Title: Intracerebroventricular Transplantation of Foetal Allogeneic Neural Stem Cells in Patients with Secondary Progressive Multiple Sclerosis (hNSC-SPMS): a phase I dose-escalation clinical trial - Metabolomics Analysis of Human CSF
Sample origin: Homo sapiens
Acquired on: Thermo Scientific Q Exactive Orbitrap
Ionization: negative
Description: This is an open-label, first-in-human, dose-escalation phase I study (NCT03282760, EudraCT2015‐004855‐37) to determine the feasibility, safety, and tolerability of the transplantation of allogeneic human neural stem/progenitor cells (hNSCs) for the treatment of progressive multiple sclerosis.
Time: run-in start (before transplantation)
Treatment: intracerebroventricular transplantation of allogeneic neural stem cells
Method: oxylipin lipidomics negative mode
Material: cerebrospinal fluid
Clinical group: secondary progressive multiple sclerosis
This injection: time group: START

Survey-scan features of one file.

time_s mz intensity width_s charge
117 216.8535 4.8e4 87 -
117 194.9238 3.3e4 88 -
118 261.1353 4.7e4 33 -
120 174.8865 2.4e4 50 -
120 114.9328 9.5e4 141 -
120 144.9224 4.7e4 114 -
120 147.9566 3.6e4 91 -
120 257.9136 1.9e4 10 -
121 127.0753 2.0e4 37 -
121 184.0973 1.9e4 32 -
121 155.1068 3.2e4 18 -
122 165.0186 4.5e4 38 -
122 273.0983 4.0e4 22 -
122 144.0445 3.3e4 125 -
122 659.1566 2.0e4 6 -
122 259.9350 2.0e4 12 -
123 223.3759 2.1e4 3 -
123 288.0893 2.7e4 2 -
123 239.4454 2.1e4 3 -
124 286.9699 2.8e4 96 -
124 178.9932 2.0e4 10 -
125 151.0391 7.6e4 8 -
125 343.1400 4.7e4 4 -
125 224.0928 2.4e4 19 -
125 323.8847 2.3e4 27 -
125 297.1345 5.7e4 6 -
126 135.0441 6.6e4 151 -
126 239.0913 2.2e4 4 -
127 249.9782 1.1e5 9 -
128 283.1189 1.9e4 25 -
128 234.9110 1.9e4 14 -
128 287.1507 2.0e4 32 -
129 355.9875 7.1e4 6 -
129 321.9999 2.8e4 6 -
129 155.0704 2.7e4 71 -
129 254.9368 6.4e4 5 -
129 310.9630 5.3e4 6 -
129 359.9461 4.8e4 6 -
129 301.9317 4.7e4 5 -
129 349.9173 2.4e4 5 -
